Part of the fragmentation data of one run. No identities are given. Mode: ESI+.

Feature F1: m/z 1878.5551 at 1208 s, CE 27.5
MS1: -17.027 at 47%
651.536 100
339.290 88
601.520 85
625.520 84
203.180 77
337.276 56
131.086 41
133.101 40
269.227 40
652.545 38
626.528 38
171.117 35
599.509 31
135.117 31
147.117 25
163.148 24
1803.703 23
173.133 23
287.237 23
387.287 19
159.117 19
344.054 18
175.148 18
199.148 18
464.867 18
349.865 17
177.163 17
185.133 17
333.763 16
157.101 16
145.101 16
143.085 15
129.069 15
285.351 15
204.035 14
234.705 14

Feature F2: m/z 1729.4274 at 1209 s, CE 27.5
901.738 100
902.737 74
849.697 72
875.730 51
876.720 45
927.737 39
1614.081 36
725.554 33
688.684 31
276.565 27
227.807 23
160.798 22
185.134 21
165.499 19
150.559 18
135.034 17
122.100 15

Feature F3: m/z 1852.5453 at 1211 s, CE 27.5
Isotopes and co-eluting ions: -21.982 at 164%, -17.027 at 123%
203.180 100
651.536 82
339.289 81
601.521 80
625.521 63
599.508 51
575.506 50
626.526 47
133.101 45
652.541 38
337.275 34
135.117 34
269.227 33
131.086 25
265.254 25
147.117 24
129.070 23
161.133 21
576.509 21
340.295 20
145.101 20
602.523 18
163.148 16
263.238 16
673.523 16
171.117 16
189.164 16
1060.253 15
204.184 15
313.276 15
201.165 15
287.239 15
185.132 14
338.282 14
623.510 13
247.243 12

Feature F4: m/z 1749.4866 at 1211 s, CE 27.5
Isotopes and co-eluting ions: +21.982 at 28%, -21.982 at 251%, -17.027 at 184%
575.507 100
313.273 37
828.371 37
601.522 36
688.913 35
1468.450 34
623.509 32
599.505 32
856.628 30
203.180 27
254.390 27
135.117 26
269.226 26
316.690 25
374.848 25
241.858 25
269.596 25
271.836 25
200.744 20
144.390 17
138.549 15

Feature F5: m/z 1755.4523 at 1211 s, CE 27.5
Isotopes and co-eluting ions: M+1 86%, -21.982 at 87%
901.728 100
875.714 62
977.761 52
902.735 40
876.717 37
927.746 32
978.768 28
951.751 26
928.741 22
621.492 20
597.487 17
645.488 15
849.697 15
544.495 14
682.469 13
341.296 12
217.856 8
158.830 8
145.440 8

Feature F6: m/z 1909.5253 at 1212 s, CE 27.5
1003.776 100
927.750 46
928.748 34
1004.786 33
954.776 28
977.763 27
1759.890 26
988.031 24
1072.483 23
953.764 22
868.825 21
964.323 21
136.004 11

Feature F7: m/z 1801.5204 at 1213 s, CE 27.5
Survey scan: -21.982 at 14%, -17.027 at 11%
601.521 100
575.505 96
203.180 40
337.275 39
623.506 37
602.525 29
269.227 29
339.290 28
576.509 25
287.237 24
133.102 22
313.275 20
599.506 20
625.523 19
263.238 16
135.117 15
147.117 14
131.086 13
171.117 13
265.253 11
175.149 11
624.511 11
161.133 10
189.164 9
163.148 9
145.102 8
157.101 8
245.227 8
149.133 8
185.133 8
137.133 7
239.237 7
626.524 6
338.279 6
143.085 6
600.513 6

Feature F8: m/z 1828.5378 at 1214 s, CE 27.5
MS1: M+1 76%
601.521 100
602.523 30
339.290 26
337.274 25
203.180 25
625.522 20
623.506 19
269.227 15
133.102 13
287.238 12
265.253 11
135.117 10
131.086 10
263.238 9
171.117 8
175.149 7
147.117 7
149.133 7
189.164 7
626.529 7
575.506 6
624.502 6
163.148 5
161.133 5
340.294 5
185.133 5
187.148 4
599.508 4
157.101 4
173.133 4
145.101 4
245.227 4
627.537 4
338.279 4
651.536 4
201.164 3

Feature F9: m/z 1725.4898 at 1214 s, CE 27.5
575.506 100
601.521 82
547.474 42
602.525 42
576.509 39
549.489 39
521.458 36
203.180 32
623.504 32
337.275 28
269.227 23
313.276 22
339.290 20
287.239 19
121.102 18
133.101 18
135.117 16
603.534 16
265.253 16
599.508 15
550.496 15
119.085 15
548.479 14
123.117 13
263.238 12
625.522 12
131.085 11
189.164 11
163.148 10
137.132 10
624.507 10
161.132 10
147.117 9
175.148 8
185.133 8
573.492 8

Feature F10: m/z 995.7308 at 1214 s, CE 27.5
927.744 100
91.949 23
623.504 16
645.489 15
647.497 13
601.523 9
91.956 9
103.083 5
259.288 4
475.379 3
337.277 3
439.531 3
263.191 3
199.900 3
163.939 3
107.942 3

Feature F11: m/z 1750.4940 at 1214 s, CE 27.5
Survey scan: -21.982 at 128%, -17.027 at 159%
575.502 100
601.515 73
1335.490 57
1280.363 56
886.228 53
718.054 48
339.611 48
773.198 45
203.179 43
133.101 42
484.342 41
330.925 35
121.101 32

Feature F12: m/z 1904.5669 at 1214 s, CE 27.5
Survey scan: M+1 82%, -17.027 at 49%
203.181 100
1786.495 88
651.538 83
923.758 66
924.188 62
339.290 61
359.553 54
205.738 52
165.610 49
131.085 47
163.744 43
248.134 42
174.871 40
148.022 39
184.295 38
151.517 32

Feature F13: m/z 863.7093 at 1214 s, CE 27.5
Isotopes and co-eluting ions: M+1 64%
91.952 100
863.705 68
583.470 26
305.906 21
802.129 19
232.835 18
82.093 18
95.086 17
217.037 17
184.025 15
60.056 14

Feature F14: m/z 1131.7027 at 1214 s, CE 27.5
158.965 100
90.977 96
91.950 62
226.953 28
927.737 19
443.436 14
515.788 13
1058.025 13
157.118 13
654.523 13
453.958 12
258.726 12
80.961 10

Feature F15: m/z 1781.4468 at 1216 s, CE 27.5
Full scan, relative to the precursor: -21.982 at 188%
901.728 100
902.731 54
602.520 21
601.523 17
603.524 16
575.500 15
576.508 14
645.491 11
951.749 10
977.762 9
574.495 9
952.746 9
623.509 8
621.493 8
597.488 8
626.529 7
573.489 7
978.778 7
337.275 7
135.117 6
647.504 6
646.495 6
927.747 6
203.180 6
624.517 6
1564.047 5
1273.683 5
1564.442 5
1721.193 5
577.515 5
851.713 5
339.290 4
327.230 4
269.225 4
972.911 4
625.517 4

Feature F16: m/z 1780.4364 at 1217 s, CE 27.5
901.730 100
602.524 95
601.521 78
575.504 60
576.505 40
603.526 31
573.486 29
203.180 27
339.292 27
574.492 25
337.273 23
623.504 22
135.117 20
269.227 18
625.521 16
977.760 16
263.237 15
265.254 15
577.514 15
123.117 14
627.534 14
951.746 14
133.101 14
599.509 13
287.237 13
597.487 13
624.511 13
338.278 12
626.526 12
175.149 12
149.132 11
137.133 10
645.491 10
600.509 10
131.086 10
621.487 9

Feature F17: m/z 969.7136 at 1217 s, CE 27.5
901.730 100
91.951 52
645.482 17
597.487 17
549.130 12
822.195 12
555.669 11
517.429 11

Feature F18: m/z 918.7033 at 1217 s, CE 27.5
91.952 100
799.045 24
898.603 24
264.893 23
493.212 22
132.946 20
90.109 19
83.086 19
89.963 17

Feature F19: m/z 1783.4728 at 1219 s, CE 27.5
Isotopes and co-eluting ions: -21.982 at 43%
602.523 100
601.518 85
927.746 53
901.730 53
603.528 52
600.509 47
903.745 40
599.505 32
902.730 30
928.748 29
953.766 24
904.747 24
877.729 23
623.502 21
954.770 14
645.488 13
604.533 12
621.483 12
597.488 11
263.238 11
878.728 10
265.253 9
575.503 9
135.117 9
123.117 8
163.148 6
647.507 6
624.507 5
161.133 5
264.241 5
337.274 5
671.505 5
149.132 5
245.227 5
338.278 5
266.256 5

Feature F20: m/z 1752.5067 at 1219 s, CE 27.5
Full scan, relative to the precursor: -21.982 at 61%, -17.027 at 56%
575.504 100
601.521 78
599.506 36
576.508 32
573.488 24
337.275 21
549.491 18
602.529 16
203.180 15
121.102 14
263.238 13
623.512 12
133.101 11
135.117 10
313.276 10
123.117 9
149.133 9
265.254 9
339.292 9
269.228 9
287.238 8
547.475 8
625.523 8
245.227 7
137.133 7
161.133 7
147.117 7
131.086 7
163.149 6
600.511 6
175.149 6
239.238 6
649.528 6
550.493 5
575.589 5
651.549 5

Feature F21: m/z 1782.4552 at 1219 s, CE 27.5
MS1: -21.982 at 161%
601.519 100
602.524 92
600.508 48
599.506 44
603.528 36
263.238 15
927.745 14
901.729 14
135.117 10
903.743 9
265.253 9
123.117 8
149.133 7
264.241 6
877.728 6
953.758 6
337.275 5
163.149 5
245.227 5
339.289 5
604.533 5
137.133 5
133.102 4
175.148 4
623.504 4
266.258 4
161.133 3
147.117 3
319.263 3
151.149 3
597.484 3
338.278 3
246.230 3
645.490 3
247.243 3
621.486 2

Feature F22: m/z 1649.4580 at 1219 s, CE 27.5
575.502 100
549.492 70
573.492 57
601.524 50
599.510 48
547.478 40
523.475 37
263.238 28
521.457 27
603.539 22
495.440 20
1188.517 20
1416.187 18
673.261 17
265.256 16
313.276 15
123.116 14
364.260 14
234.406 13
121.101 13
381.642 13
299.676 12
275.902 11
241.922 11
189.559 11
119.867 7

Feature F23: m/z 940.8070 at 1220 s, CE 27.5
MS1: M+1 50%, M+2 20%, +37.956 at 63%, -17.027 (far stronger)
91.951 100
741.877 22
741.356 21
264.269 19
216.899 19
468.731 18
130.893 16
109.102 16
85.894 14

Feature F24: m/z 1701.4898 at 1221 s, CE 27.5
575.505 100
599.505 53
601.520 48
576.508 35
549.489 33
573.489 27
600.509 19
547.476 19
602.525 17
263.238 17
123.117 10
550.493 10
523.474 8
574.494 8
135.117 8
121.102 7
239.238 6
337.275 6
245.227 6
149.133 6
137.133 6
548.477 5
313.275 5
265.254 5
319.264 4
603.542 4
519.445 4
161.132 4
133.101 4
175.149 4
163.148 4
151.148 3
264.241 3
524.480 3
147.117 3
577.522 2

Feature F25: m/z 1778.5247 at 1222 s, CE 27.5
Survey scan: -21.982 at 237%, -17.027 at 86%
575.505 100
601.520 56
599.505 43
576.509 32
649.521 12
337.274 11
263.237 11
625.514 10
135.117 10
123.117 10
203.180 9
600.509 8
313.275 8
602.525 7
133.101 7
265.254 6
623.502 6
175.148 6
339.291 5
149.132 5
650.530 5
147.117 5
239.238 5
245.227 5
575.414 5
189.164 5
161.133 5
131.085 4
626.531 4
163.148 4
151.148 4
1112.034 4
145.101 4
1670.982 3
1270.345 3
1274.891 3

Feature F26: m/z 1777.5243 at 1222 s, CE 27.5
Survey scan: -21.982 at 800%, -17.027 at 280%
575.505 100
599.505 26
601.521 26
649.521 11
625.517 11
263.238 10
313.275 7
123.117 7
337.275 6
133.101 5
239.238 5
203.179 5
175.148 5
135.117 4
161.132 4
137.133 4
339.290 4
573.493 4
269.227 4
623.504 4
163.148 4
149.132 3
147.117 3
245.227 3
131.086 3
295.244 3
145.101 3
151.148 3
549.488 3
265.253 3
169.102 2
189.165 2
171.116 2
173.133 2
177.164 2
229.196 2

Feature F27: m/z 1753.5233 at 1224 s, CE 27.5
601.521 100
599.505 93
575.505 81
602.524 34
600.509 29
576.509 25
263.238 20
121.102 10
123.117 10
135.117 9
245.227 8
265.254 7
149.133 7
337.274 7
175.149 6
137.133 6
133.101 5
163.148 5
161.133 5
319.264 5
573.487 5
147.117 4
339.290 4
239.237 4
151.149 3
313.275 3
247.244 3
165.165 2
261.223 2
153.128 2
264.242 2
177.165 2
189.165 2
243.212 2
574.492 1
603.534 1

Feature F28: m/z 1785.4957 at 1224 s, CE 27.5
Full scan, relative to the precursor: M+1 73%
903.744 100
904.747 56
623.503 21
621.487 12
601.520 12
929.757 7
599.505 7
624.506 6
602.524 5
622.492 4
877.726 3
928.747 3
878.728 3
600.510 3
930.758 2
263.237 1
927.744 1
597.487 1

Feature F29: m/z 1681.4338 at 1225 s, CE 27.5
877.728 100
878.737 62
825.702 56
826.701 27
597.490 25
903.751 19
472.568 16
621.485 15
623.002 15
362.906 14
206.957 12
131.837 10
173.422 10
187.069 9
172.802 9
129.108 8
140.243 8
147.667 7

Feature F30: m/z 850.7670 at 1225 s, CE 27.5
95.086 100
91.954 70
81.070 63
576.503 60
577.504 49
96.089 49
67.055 48
109.102 46
91.948 45
550.487 43
552.501 42
578.518 41
551.496 40
123.117 34
93.070 33
351.653 31
785.559 30
107.086 30
109.891 30
233.115 29
120.163 29
71.086 26

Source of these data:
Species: Mus musculus
Acquired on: Thermo Q Exactive Orbitrap
Run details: treatment: vehicle; medium: high-fat diet; material: blood plasma; diet: HFD; sample source: Plasma
Data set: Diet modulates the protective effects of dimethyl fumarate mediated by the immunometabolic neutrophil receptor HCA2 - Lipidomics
